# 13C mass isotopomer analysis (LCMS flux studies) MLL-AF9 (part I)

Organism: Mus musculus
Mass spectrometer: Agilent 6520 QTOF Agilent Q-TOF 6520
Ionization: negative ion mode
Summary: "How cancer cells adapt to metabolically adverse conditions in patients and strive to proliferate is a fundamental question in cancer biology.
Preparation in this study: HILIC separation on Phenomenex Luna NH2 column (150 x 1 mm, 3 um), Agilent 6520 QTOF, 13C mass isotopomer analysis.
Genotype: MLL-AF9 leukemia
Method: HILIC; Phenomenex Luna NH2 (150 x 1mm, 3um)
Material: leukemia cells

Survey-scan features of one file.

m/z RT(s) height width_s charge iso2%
793.573 1817 1.9e3 88 - -
579.508 1817 1.3e3 31 - -
949.218 1818 1.6e3 58 - -
951.217 1818 1.3e3 42 - -
444.242 1820 1.7e3 8 - -
601.511 1820 1.2e3 52 - -
857.268 1821 1.3e3 43 - -
846.625 1822 3.7e3 35 - -
845.595 1823 3.2e3 7 - -
248.044 1823 1.8e3 43 - -
854.506 1823 1.2e3 71 - -
852.533 1824 1.6e3 11 1 -
680.477 1824 1.5e3 21 - -
465.146 1825 5.1e3 65 - -
441.258 1825 3.1e3 6 - -
271.099 1825 2.6e3 234 - -
580.079 1825 2.3e3 117 - -
467.136 1825 1.4e3 17 1 -
271.150 1825 1.3e3 9 - -
444.238 1826 1.4e3 27 - -
798.551 1828 2.7e3 165 - -
967.239 1828 1.3e3 21 - -
445.227 1829 1.8e3 10 1 -
771.549 1829 1.7e3 8 - -
329.088 1829 1.4e3 8 - -
682.570 1830 1.5e3 20 - -
479.173 1830 1.5e3 194 - -
905.302 1831 2.3e3 45 1 -
904.305 1831 2.1e3 47 - -
575.119 1831 1.4e3 7 - -
892.252 1832 3.3e3 67 1 26
527.312 1832 1.6e3 27 - -
407.157 1833 1.3e3 18 - -
903.304 1835 2.7e3 51 - -
195.810 1835 1.2e3 80 - -
816.579 1835 1.2e3 13 - -
687.604 1836 1.5e3 14 - -
572.480 1837 1.6e3 183 - -
780.485 1837 1.3e3 14 - -
445.232 1838 1.9e3 32 - -
331.101 1838 1.5e3 45 - -
586.520 1838 1.3e3 15 - -
764.546 1839 1.9e3 6 - -
248.043 1839 1.2e3 41 - -
681.497 1840 1.9e3 19 - -
680.567 1841 2.1e3 26 - -
388.130 1843 1.3e3 71 - -
824.573 1844 2.7e3 188 - -
851.591 1844 1.3e3 74 - -
632.494 1845 1.4e3 38 - -
257.923 1845 1.3e3 19 - -
681.567 1845 1.3e3 16 - -
762.551 1846 1.3e3 10 - -
329.089 1847 1.5e3 10 - -
864.583 1848 1.8e3 13 - -
682.573 1848 1.6e3 8 - -
814.562 1850 4.7e3 79 - -
561.318 1851 2.2e3 105 - -
632.502 1852 1.6e3 8 - -
682.561 1854 1.6e3 22 - -
816.574 1854 1.3e3 38 - -
679.502 1855 1.6e3 14 - -
703.516 1856 3.0e3 232 - -
400.049 1856 1.3e3 14 - -
815.566 1857 2.5e3 84 - -
632.492 1857 1.5e3 5 - -
680.563 1858 2.3e3 13 - -
764.558 1859 2.0e3 34 - -
1161.306 1859 1.3e3 94 - -
330.917 1860 2.0e3 54 - -
176.042 1860 1.3e3 14 - -
326.035 1862 2.1e3 37 - -
877.585 1862 1.7e3 38 - -
678.501 1862 1.6e3 11 - -
875.603 1862 1.3e3 67 - -
832.632 1864 1.3e3 59 - -
445.230 1865 1.7e3 82 - -
704.518 1865 1.2e3 80 - -
679.512 1866 1.3e3 37 - -
681.571 1867 1.9e3 17 - -
1163.305 1867 1.3e3 84 - -
525.319 1868 5.4e3 56 - -
681.496 1870 2.1e3 19 - -
850.615 1870 2.0e3 9 - -
753.531 1870 1.4e3 44 - -
655.542 1870 1.3e3 19 - -
527.315 1871 3.1e3 57 - -
746.557 1871 2.4e3 168 - -
519.269 1871 1.9e3 75 - -
775.153 1871 1.2e3 61 - -
669.451 1872 1.7e3 122 - -
657.539 1872 1.4e3 8 - -
681.528 1873 2.0e3 14 - -
312.907 1873 1.7e3 59 - -
877.588 1873 1.4e3 43 - -
678.515 1873 1.2e3 12 - -
802.560 1874 4.3e3 86 - -
466.143 1874 2.2e3 6 - -
526.321 1875 2.2e3 47 - -
249.975 1875 1.4e3 28 - -
330.919 1876 2.0e3 33 - -
347.088 1876 1.3e3 83 - -
619.434 1878 1.2e3 35 1 -
439.281 1879 2.5e3 63 - -
752.537 1880 2.7e3 93 - -
868.604 1881 1.7e3 101 - -
519.269 1882 1.9e3 12 - -
542.470 1882 1.6e3 88 - -
518.278 1883 3.5e3 63 - -
331.101 1883 1.5e3 13 - -
463.325 1883 1.4e3 74 - -
617.417 1883 1.3e3 24 - -
519.274 1884 2.2e3 16 - -
407.155 1884 1.3e3 31 - -
345.084 1885 2.7e3 9 - -
279.232 1885 1.2e3 31 - -
586.515 1886 1.8e3 74 - -
677.524 1887 2.4e3 34 1 -
683.561 1887 1.4e3 21 - -
774.155 1887 1.3e3 167 - -
141.017 1887 1.2e3 8 - -
681.540 1888 2.1e3 7 - -
176.044 1888 1.4e3 46 - -
539.322 1889 1.6e3 64 - -
261.054 1890 1.5e3 18 - -
803.567 1891 2.3e3 115 - -
466.144 1891 2.0e3 13 - -
657.531 1891 1.7e3 33 - -
907.592 1891 1.5e3 61 - -
326.034 1892 2.3e3 91 - -
359.116 1892 1.7e3 98 - -
130.991 1894 1.3e3 38 - -
465.141 1897 4.8e3 7 - -
880.522 1898 1.4e3 92 - -
764.574 1899 3.0e3 47 - -
804.573 1899 1.9e3 139 - -
705.518 1899 1.4e3 21 - -
249.972 1900 1.4e3 34 - -
870.610 1900 1.3e3 91 - -
662.529 1901 2.0e3 90 - -
331.097 1901 1.6e3 8 - -
271.153 1901 1.3e3 46 - -
765.581 1903 1.8e3 75 - -
261.056 1905 1.8e3 99 - -
769.544 1905 1.5e3 39 - -
1026.362 1906 4.3e3 79 1 -
391.285 1906 2.3e3 11 - -
312.907 1906 1.8e3 15 - -
683.568 1906 1.7e3 25 - -
345.091 1907 2.6e3 10 - -
707.513 1907 1.3e3 118 1 -
516.153 1910 1.5e3 85 - -
130.992 1910 1.4e3 16 - -
601.447 1910 1.3e3 52 - -
729.533 1911 1.7e3 58 - -
443.230 1912 2.8e3 7 - -
467.142 1913 1.3e3 11 - -
260.918 1913 1.2e3 99 - -
289.058 1914 2.4e3 136 - -
586.521 1915 1.5e3 24 - -
764.579 1916 2.9e3 92 - -
728.530 1916 2.6e3 91 1 -
672.475 1916 1.3e3 76 - -
828.587 1917 1.6e3 122 - -
119.035 1918 3.9e3 28 - -
325.183 1918 1.5e3 64 - -
705.993 1918 1.3e3 12 - -
727.533 1920 2.5e3 165 - -
599.443 1920 2.3e3 111 - -
388.131 1920 1.5e3 89 - -
289.061 1922 2.3e3 13 - -
519.265 1923 1.4e3 12 - -
632.501 1924 2.0e3 73 - -
658.568 1924 1.5e3 11 - -
400.054 1924 1.2e3 28 - -
643.436 1926 1.3e3 11 - -
771.567 1928 2.1e3 155 - -
832.630 1928 1.6e3 49 - -
878.531 1930 1.7e3 47 - -
707.516 1931 1.3e3 57 - -
249.974 1932 1.4e3 55 - -
805.987 1933 3.8e3 7 - -
293.175 1933 1.3e3 32 - -
391.285 1935 2.5e3 11 - -
580.079 1935 1.6e3 65 - -
248.044 1935 1.3e3 69 - -
671.608 1935 1.3e3 69 - -
687.589 1936 1.7e3 21 - -
687.577 1937 1.6e3 12 - -
331.101 1938 1.8e3 40 - -
466.145 1939 2.0e3 33 - -
643.434 1939 1.2e3 37 - -
726.536 1941 3.9e3 134 - -
655.561 1942 2.0e3 8 - -
705.523 1942 1.4e3 40 - -
830.590 1942 1.4e3 95 - -
765.576 1943 1.4e3 13 - -
793.554 1945 2.2e3 58 - -
523.109 1945 1.7e3 112 - -
850.653 1945 1.4e3 72 - -
863.644 1945 1.2e3 47 - -
630.542 1946 1.7e3 84 - -
259.920 1946 1.6e3 92 - -
586.529 1947 1.5e3 67 - -
271.154 1948 1.5e3 76 - -
878.523 1949 1.6e3 46 - -
639.208 1950 1.5e3 110 - -
723.501 1951 2.5e3 84 - -
423.092 1951 1.5e3 116 1 -
804.599 1952 2.7e3 27 - -
518.278 1952 2.6e3 47 - -
129.089 1952 1.3e3 10 - -
465.147 1953 4.8e3 81 - -
765.582 1953 1.2e3 35 - -
331.099 1954 1.6e3 35 - -
347.088 1954 1.3e3 107 - -
678.539 1955 1.4e3 11 - -
663.528 1957 2.4e3 97 - -
657.526 1957 1.9e3 69 - -
259.921 1957 1.4e3 8 - -
666.592 1958 1.4e3 83 - -
210.930 1958 1.4e3 24 - -
443.232 1959 2.8e3 13 - -
697.479 1960 1.5e3 33 - -
784.558 1961 1.2e3 8 1 -
345.088 1963 3.0e3 184 - -
679.526 1963 1.8e3 73 - -
504.097 1963 1.7e3 177 - -
171.137 1964 1.9e3 275 - -
259.918 1964 1.7e3 9 - -
445.228 1964 1.6e3 60 - -
519.275 1966 1.3e3 12 - -
679.533 1968 1.5e3 31 - -
700.518 1969 2.4e3 16 - -
276.931 1969 1.2e3 34 - -
657.525 1970 2.0e3 45 - -
678.534 1970 1.2e3 14 - -
779.593 1972 1.5e3 8 - -
671.610 1972 1.3e3 43 - -
736.531 1976 2.8e3 112 1 -
289.058 1976 2.5e3 102 - -
312.908 1976 2.1e3 172 - -
687.583 1976 1.7e3 9 - -
260.919 1976 1.3e3 76 - -
687.599 1977 1.8e3 19 - -
728.545 1977 1.3e3 25 - -
257.923 1978 1.9e3 144 - -
863.650 1978 1.4e3 24 - -
331.101 1979 1.7e3 36 - -
666.598 1979 1.5e3 8 - -
443.233 1980 2.8e3 20 1 -
516.153 1980 1.6e3 86 - -
625.459 1984 2.2e3 90 - -
259.920 1984 1.6e3 46 - -
678.545 1984 1.3e3 13 - -
227.202 1985 1.2e3 24 - -
863.644 1986 1.3e3 68 - -
193.053 1987 1.2e3 36 - -
700.511 1988 1.6e3 38 - -
332.915 1988 1.4e3 150 - -
445.133 1990 2.6e3 11 - -
210.932 1990 1.7e3 31 - -
700.593 1990 1.2e3 37 - -
698.179 1991 1.2e3 18 3 -
697.481 1992 1.2e3 48 - -
864.650 1992 1.2e3 113 - -
466.141 1993 2.0e3 9 - -
235.180 1993 1.9e3 87 - -
705.536 1993 1.4e3 22 - -
257.921 1995 1.6e3 6 - -
678.539 1995 1.6e3 14 - -
778.585 1996 3.3e3 161 - -
271.152 1996 1.4e3 29 - -
248.041 1997 1.3e3 14 - -
314.904 1997 1.2e3 35 - -
629.542 1998 1.9e3 156 - -
677.529 2000 2.6e3 93 - -
210.932 2004 1.2e3 15 - -
736.539 2007 2.2e3 9 - -
687.604 2007 1.7e3 12 - -
326.035 2009 2.5e3 59 - -
679.532 2009 1.7e3 38 - -
331.097 2009 1.6e3 17 - -
671.607 2009 1.3e3 11 - -
793.570 2010 1.3e3 12 - -
443.233 2011 2.6e3 43 - -
667.296 2011 1.4e3 67 - -
675.336 2012 1.5e3 106 - -
271.154 2012 1.3e3 13 - -
824.524 2013 1.7e3 10 - -
678.545 2013 1.4e3 13 - -
690.511 2013 1.4e3 94 - -
465.146 2016 4.5e3 29 - -
666.592 2016 1.4e3 73 - -
603.474 2017 1.6e3 49 - -
326.037 2020 1.7e3 10 - -
331.102 2023 1.5e3 26 - -
704.549 2023 1.3e3 9 - -
588.515 2023 1.2e3 44 - -
664.540 2024 1.2e3 8 - -
657.530 2025 2.3e3 12 - -
823.580 2026 1.4e3 11 - -
756.553 2027 3.1e3 144 - -
679.536 2028 1.4e3 30 - -
466.150 2029 1.8e3 10 - -
466.125 2030 2.1e3 10 - -
890.640 2033 3.0e3 80 - -
832.629 2037 1.7e3 105 - -
639.209 2037 1.4e3 98 - -
326.033 2038 2.1e3 33 - -
445.233 2038 1.2e3 20 - -
193.054 2039 1.2e3 62 - -
997.012 2040 2.5e3 30 - -
311.170 2040 1.7e3 13 - -
466.146 2042 1.8e3 10 - -
171.136 2042 1.7e3 13 - -
776.548 2042 1.3e3 5 - -
359.112 2046 1.3e3 13 - -
289.058 2047 2.1e3 22 - -
330.079 2048 1.4e3 32 - -
866.590 2050 1.5e3 10 - -
407.156 2050 1.4e3 71 - -
445.226 2050 1.4e3 40 - -
679.541 2050 1.3e3 9 - -
655.561 2051 1.5e3 17 - -
176.044 2053 1.4e3 155 - -
504.093 2053 1.3e3 8 - -
705.539 2055 1.3e3 52 - -
466.153 2056 1.6e3 8 - -
625.454 2057 1.4e3 11 - -
826.505 2058 1.5e3 87 - -
671.617 2059 1.6e3 15 - -
588.512 2060 1.4e3 45 - -
820.588 2061 3.4e3 13 - -
285.098 2062 3.1e3 220 - -
644.592 2063 1.2e3 44 - -
523.108 2065 1.6e3 81 - -
832.632 2066 1.4e3 8 - -
465.151 2069 4.6e3 45 - -
443.233 2069 2.4e3 47 - -
289.059 2069 2.0e3 29 - -
629.534 2069 1.7e3 24 - -
210.931 2070 1.7e3 49 - -
664.532 2071 1.3e3 46 - -
345.091 2078 2.2e3 5 - -
121.029 2078 1.2e3 106 - -
826.515 2081 1.2e3 9 - -
466.157 2082 1.7e3 11 - -
629.526 2085 1.7e3 19 - -
600.229 2085 1.3e3 11 - -
688.611 2085 1.3e3 29 - -
705.547 2086 1.2e3 8 - -
466.147 2090 1.9e3 9 - -
664.531 2090 1.2e3 21 - -
